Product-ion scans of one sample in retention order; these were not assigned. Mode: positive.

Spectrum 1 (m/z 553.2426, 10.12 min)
229.899 [82]
271.322 [33]
289.939 [48]
334.166 [32]
366.330 [65]
369.794 [70]
389.367 [44]
439.466 [47]
481.050 [38]
481.945 [45]
484.848 [49]
493.471 [37]
495.311 [999]
507.122 [102]
511.299 [39]
535.405 [49]
541.883 [72]
544.524 [304]

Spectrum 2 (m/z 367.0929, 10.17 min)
91.951 [126]
105.853 [127]
128.159 [136]
184.077 [155]
225.010 [339]
243.020 [999]
244.020 [301]
247.074 [182]
258.992 [162]
261.029 [440]
294.262 [127]
295.977 [155]
307.015 [232]
325.226 [152]

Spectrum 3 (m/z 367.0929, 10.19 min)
129.002 [57]
153.121 [107]
219.275 [59]
231.197 [81]
247.212 [68]
267.238 [96]
289.138 [73]
303.205 [74]
307.062 [416]
308.097 [219]
309.036 [999]
313.273 [88]
321.260 [101]
331.289 [172]
335.144 [115]
340.119 [274]
349.294 [663]
358.874 [116]

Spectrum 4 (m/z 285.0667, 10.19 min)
152.855 [23]
169.098 [26]
171.857 [27]
182.022 [106]
185.128 [61]
201.128 [34]
225.009 [375]
226.010 [209]
243.020 [999]
244.021 [486]
245.017 [50]
261.030 [388]
262.031 [201]
277.316 [22]
282.999 [68]

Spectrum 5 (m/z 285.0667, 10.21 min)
85.010 [64]
185.169 [70]
189.185 [42]
203.238 [34]
223.089 [48]
225.010 [915]
225.922 [111]
227.129 [30]
235.298 [28]
239.068 [78]
241.244 [51]
243.040 [999]
244.152 [131]
257.211 [40]
261.171 [188]
262.127 [82]
267.201 [368]
268.182 [36]

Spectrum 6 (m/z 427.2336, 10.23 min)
111.015 [80]
129.016 [159]
141.167 [47]
185.089 [86]
269.237 [999]
287.274 [289]
310.893 [32]
315.313 [96]
325.718 [33]
333.983 [176]
334.924 [140]
366.980 [143]
368.242 [65]
386.117 [40]
391.293 [73]
401.096 [38]
409.194 [182]
410.175 [38]

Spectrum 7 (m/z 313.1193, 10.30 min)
161.861 [33]
162.986 [33]
175.015 [166]
207.138 [29]
214.011 [27]
220.199 [26]
227.045 [117]
231.083 [31]
249.242 [27]
255.889 [78]
257.057 [226]
271.166 [146]
275.096 [28]
277.850 [34]
282.922 [29]
283.300 [26]
295.227 [48]
313.120 [999]

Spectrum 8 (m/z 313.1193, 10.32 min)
83.033 [150]
125.077 [81]
181.155 [94]
182.006 [80]
183.190 [136]
191.183 [167]
207.224 [108]
225.121 [179]
233.295 [99]
239.234 [133]
253.305 [724]
257.174 [561]
271.330 [474]
272.151 [120]
285.298 [95]
287.204 [113]
293.271 [80]
295.237 [999]

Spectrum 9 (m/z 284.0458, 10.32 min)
225.009 [395]
242.035 [38]
243.020 [999]
244.020 [20]
260.044 [30]
261.030 [414]
284.047 [106]

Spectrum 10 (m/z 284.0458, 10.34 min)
133.064 [26]
143.027 [110]
157.125 [30]
182.191 [34]
199.212 [35]
224.045 [173]
225.045 [166]
225.982 [113]
239.253 [165]
242.100 [335]
243.089 [456]
244.113 [67]
249.261 [26]
257.275 [46]
260.130 [50]
261.125 [175]
266.260 [999]
267.212 [27]

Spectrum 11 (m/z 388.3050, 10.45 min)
85.063 [158]
105.878 [44]
144.001 [43]
145.032 [236]
191.195 [38]
197.178 [59]
209.159 [160]
305.273 [51]
311.259 [215]
312.214 [102]
328.259 [92]
329.208 [480]
330.071 [105]
331.138 [50]
332.214 [336]
370.302 [367]
371.332 [999]
379.740 [102]

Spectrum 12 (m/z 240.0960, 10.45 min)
98.975 [68]
125.015 [23]
127.012 [92]
154.023 [22]
163.031 [11]
177.046 [42]
179.026 [33]
179.062 [15]
181.059 [140]
181.170 [44]
191.043 [13]
195.057 [93]
205.041 [48]
209.054 [292]
221.093 [15]
222.084 [301]
223.051 [67]
240.095 [999]

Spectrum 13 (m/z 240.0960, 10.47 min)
86.121 [24]
109.093 [33]
111.143 [54]
133.078 [30]
134.112 [33]
154.115 [81]
180.104 [186]
181.097 [152]
195.129 [118]
196.048 [27]
199.005 [94]
205.131 [23]
209.050 [78]
217.021 [78]
221.267 [97]
222.135 [999]
223.013 [977]

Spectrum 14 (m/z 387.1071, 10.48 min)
105.070 [410]
151.873 [45]
180.064 [48]
191.903 [50]
274.093 [53]
307.742 [56]
326.089 [53]
331.130 [999]

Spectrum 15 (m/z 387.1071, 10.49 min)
104.954 [220]
109.016 [34]
193.162 [34]
227.038 [33]
263.154 [88]
265.087 [118]
275.173 [34]
276.097 [67]
281.064 [113]
327.198 [107]
328.091 [43]
329.273 [81]
331.188 [999]
341.390 [37]
343.086 [79]
355.243 [49]
369.074 [219]
370.086 [97]

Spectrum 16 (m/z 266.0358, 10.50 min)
148.106 [56]
223.978 [413]
224.979 [999]
225.009 [250]
243.019 [914]
261.030 [319]

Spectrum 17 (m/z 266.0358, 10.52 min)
111.131 [42]
119.032 [35]
125.160 [26]
127.094 [33]
154.029 [23]
199.170 [29]
206.024 [30]
207.125 [211]
222.142 [73]
224.992 [753]
226.027 [31]
243.025 [999]
244.056 [75]
247.229 [100]
248.126 [258]
249.316 [43]
255.151 [21]
257.720 [61]

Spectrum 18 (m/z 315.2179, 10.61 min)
95.085 [33]
97.064 [86]
109.064 [70]
112.884 [18]
113.096 [200]
114.130 [17]
147.079 [20]
155.106 [97]
183.138 [82]
185.117 [43]
187.112 [28]
212.078 [17]
213.148 [29]
257.888 [24]
269.188 [50]
297.222 [59]
315.213 [999]

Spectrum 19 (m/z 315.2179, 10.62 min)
83.032 [160]
97.049 [129]
173.179 [76]
183.037 [75]
193.136 [51]
212.900 [80]
217.105 [65]
229.055 [57]
245.168 [58]
255.147 [215]
257.239 [67]
269.223 [208]
273.157 [155]
274.069 [71]
283.190 [119]
291.981 [106]
297.163 [999]
298.284 [95]

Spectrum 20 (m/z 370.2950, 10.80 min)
85.055 [120]
95.027 [35]
135.090 [25]
143.171 [26]
143.916 [23]
191.209 [131]
209.237 [204]
210.218 [20]
227.217 [56]
241.174 [26]
311.297 [999]
312.296 [51]
313.166 [271]
314.203 [838]
324.238 [92]
325.266 [26]
352.316 [108]
353.306 [60]

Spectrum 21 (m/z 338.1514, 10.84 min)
105.933 [152]
134.073 [65]
147.093 [109]
151.078 [104]
156.956 [110]
173.206 [312]
179.093 [156]
206.171 [158]
207.247 [447]
220.258 [149]
238.200 [999]
280.298 [203]
291.237 [46]
300.189 [64]
306.178 [99]
315.276 [52]
320.290 [543]
321.363 [82]

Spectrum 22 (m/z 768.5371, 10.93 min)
184.140 [182]
267.187 [25]
385.398 [403]
429.886 [52]
449.427 [30]
467.420 [999]
468.470 [57]
485.434 [27]
585.590 [190]
627.640 [193]
628.596 [106]
668.615 [116]
670.656 [24]
719.200 [45]
726.186 [25]
727.651 [28]
734.404 [25]
751.207 [74]

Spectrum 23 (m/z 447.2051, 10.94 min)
100.119 [15]
109.861 [16]
165.031 [27]
168.218 [14]
213.986 [15]
222.017 [17]
255.135 [16]
273.220 [34]
297.126 [40]
311.099 [15]
319.245 [14]
353.187 [295]
364.250 [14]
391.143 [193]
447.205 [999]

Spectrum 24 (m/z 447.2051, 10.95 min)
141.103 [746]
273.194 [198]
288.229 [129]
289.166 [424]
289.789 [100]
307.251 [165]
335.151 [120]
348.059 [117]
353.210 [869]
367.369 [125]
387.158 [313]
391.250 [999]
394.846 [218]
401.479 [107]
411.392 [138]
429.278 [774]
430.997 [880]
437.727 [111]

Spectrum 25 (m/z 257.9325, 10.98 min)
104.107 [356]
216.949 [304]
234.958 [999]
234.994 [276]
257.933 [549]

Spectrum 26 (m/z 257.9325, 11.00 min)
85.041 [43]
121.033 [184]
126.070 [46]
141.126 [268]
153.119 [565]
154.104 [119]
184.167 [313]
193.215 [283]
198.050 [302]
200.116 [67]
212.203 [105]
216.079 [544]
216.969 [106]
222.195 [219]
234.765 [189]
240.301 [999]

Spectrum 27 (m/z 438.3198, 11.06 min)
119.049 [102]
123.077 [146]
129.065 [82]
133.167 [101]
143.087 [83]
163.068 [76]
204.056 [95]
241.208 [120]
253.260 [207]
294.320 [155]
321.374 [80]
338.378 [167]
362.429 [73]
378.171 [191]
379.405 [91]
420.398 [590]
421.435 [999]
432.489 [126]

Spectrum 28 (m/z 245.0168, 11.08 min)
115.130 [66]
159.119 [93]
161.152 [35]
163.038 [158]
181.030 [40]
183.002 [104]
185.126 [125]
186.132 [27]
189.222 [138]
195.105 [101]
201.942 [61]
202.896 [320]
204.920 [71]
207.862 [39]
221.057 [115]
227.155 [999]
231.161 [115]

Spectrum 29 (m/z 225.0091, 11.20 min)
105.033 [65]
105.069 [102]
108.903 [26]
119.049 [50]
124.121 [22]
133.065 [52]
147.044 [22]
157.063 [23]
166.957 [999]
179.181 [40]
180.066 [36]
184.967 [67]
197.095 [40]
207.080 [24]
207.174 [60]
208.061 [159]
219.228 [24]
225.009 [691]

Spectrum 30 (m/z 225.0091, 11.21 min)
57.052 [22]
83.109 [99]
95.128 [67]
112.935 [29]
125.014 [47]
139.169 [153]
141.088 [24]
148.883 [26]
155.006 [44]
167.045 [56]
181.164 [25]
189.171 [100]
193.240 [70]
200.252 [65]
202.030 [105]
202.998 [20]
207.112 [999]
208.120 [174]

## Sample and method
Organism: Papio anubis
Mass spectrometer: LTQ Orbitrap Velos (Thermo Scientific)
Sample: material: fetal cardiac tissue
Data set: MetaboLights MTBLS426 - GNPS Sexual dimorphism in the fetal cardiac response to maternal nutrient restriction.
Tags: Papio anubis
